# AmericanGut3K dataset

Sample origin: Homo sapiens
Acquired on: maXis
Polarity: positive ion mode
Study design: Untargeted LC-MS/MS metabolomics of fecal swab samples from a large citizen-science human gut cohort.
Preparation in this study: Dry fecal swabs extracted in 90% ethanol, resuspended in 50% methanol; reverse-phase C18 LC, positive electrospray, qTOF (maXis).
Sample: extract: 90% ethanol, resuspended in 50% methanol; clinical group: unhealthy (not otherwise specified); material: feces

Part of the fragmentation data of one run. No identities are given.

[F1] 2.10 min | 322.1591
Product m/z	INTENSITY
95.046	0.049
109.029	0.047
133.065	0.057
138.091	0.104
164.070	0.202
182.081	0.153
188.101	0.059
193.025	0.059
209.026	0.089
224.078	0.066
233.068	0.057
235.898	0.045
247.031	0.059
278.174	0.051
292.127	0.042
303.138	1.000
304.145	0.263
307.136	0.045

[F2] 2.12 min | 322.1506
Product m/z	INTENSITY
124.077	0.051
124.091	0.054
158.067	0.051
164.073	0.081
182.080	0.258
183.085	0.061
188.030	0.046
203.109	0.049
207.051	0.049
217.053	0.041
235.993	0.048
268.919	0.043
277.091	0.067
283.013	0.092
288.142	0.066
303.140	1.000
305.138	0.087
320.103	0.059

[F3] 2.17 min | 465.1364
Product m/z	INTENSITY
89.059	0.066
98.973	0.086
129.972	0.072
142.058	0.066
161.136	0.077
163.012	0.099
177.022	0.075
236.069	0.072
239.090	0.077
255.124	0.133
277.980	0.080
283.175	0.091
367.180	0.077
382.033	0.080
385.990	0.119
386.186	0.066
402.405	0.077
465.135	1.000

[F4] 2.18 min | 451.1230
Product m/z	INTENSITY
147.111	0.179
221.123	0.122
243.136	0.159
259.098	0.089
290.067	0.113
296.053	0.093
302.994	0.096
328.021	0.089
331.171	0.076
337.846	0.086
375.962	0.089
377.182	0.093
392.961	0.083
406.491	0.109
408.014	0.093
430.878	0.136
445.231	0.106
451.126	1.000

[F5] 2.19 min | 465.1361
Product m/z	INTENSITY
115.122	0.075
130.051	0.078
171.079	0.057
189.035	0.064
198.078	0.068
256.981	0.073
257.096	0.084
258.072	0.059
259.158	0.059
383.270	0.130
385.099	0.066
401.961	0.057
417.115	0.068
447.146	0.059
449.129	0.066
454.532	0.073
462.205	0.087
465.141	1.000

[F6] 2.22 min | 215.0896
Product m/z	INTENSITY
120.982	0.028
126.088	0.031
144.080	0.068
146.984	0.027
162.005	0.043
190.983	0.034
196.019	0.034
199.115	0.054
215.089	1.000

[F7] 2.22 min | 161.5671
Product m/z	INTENSITY
81.067	0.080
91.055	0.105
100.029	0.140
100.988	0.087
113.037	0.112
117.984	0.101
119.002	0.150
120.008	0.094
125.035	0.101
125.057	0.077
126.044	0.364
128.039	0.101
134.843	0.126
135.048	0.231
139.051	1.000
143.003	0.077
145.018	0.150
148.057	0.699

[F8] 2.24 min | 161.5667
Product m/z	INTENSITY
100.986	0.154
104.028	0.213
113.034	0.340
117.046	0.213
120.003	0.122
124.989	0.159
125.998	0.154
126.044	0.394
137.001	0.144
139.052	1.000
139.978	0.207
140.053	0.239
145.018	0.096
145.824	0.234
148.058	0.612
149.057	0.202
150.984	0.122
159.043	0.218

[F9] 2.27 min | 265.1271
Product m/z	INTENSITY
87.046	0.077
103.038	0.066
118.083	0.066
120.058	0.094
120.080	1.000
121.083	0.086
144.084	0.091
190.023	0.063
196.034	0.091
202.922	0.074
218.093	0.063
222.920	0.060
240.122	0.080
243.069	0.066
243.092	0.091
248.140	0.071
253.960	0.063
260.922	0.077

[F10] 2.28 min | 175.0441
Product m/z	INTENSITY
132.928	0.077
133.034	0.191
142.040	0.071
146.041	0.194
152.023	0.077
152.952	0.065
155.044	0.130
157.028	0.065
175.044	1.000

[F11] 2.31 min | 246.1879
Product m/z	INTENSITY
86.097	1.000
118.087	0.035
124.087	0.033
130.080	0.067
132.100	0.088
141.138	0.047
164.023	0.073
200.180	0.047
203.067	0.047
205.962	0.043
208.075	0.045
221.945	0.039
222.994	0.041
240.044	0.075
246.190	0.212

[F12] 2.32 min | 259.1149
Product m/z	INTENSITY
102.973	0.082
110.071	0.140
121.028	0.061
122.033	0.053
171.029	0.058
183.067	0.082
212.134	0.061
219.073	0.058
236.953	0.058
240.085	0.056
248.944	0.076
259.116	1.000
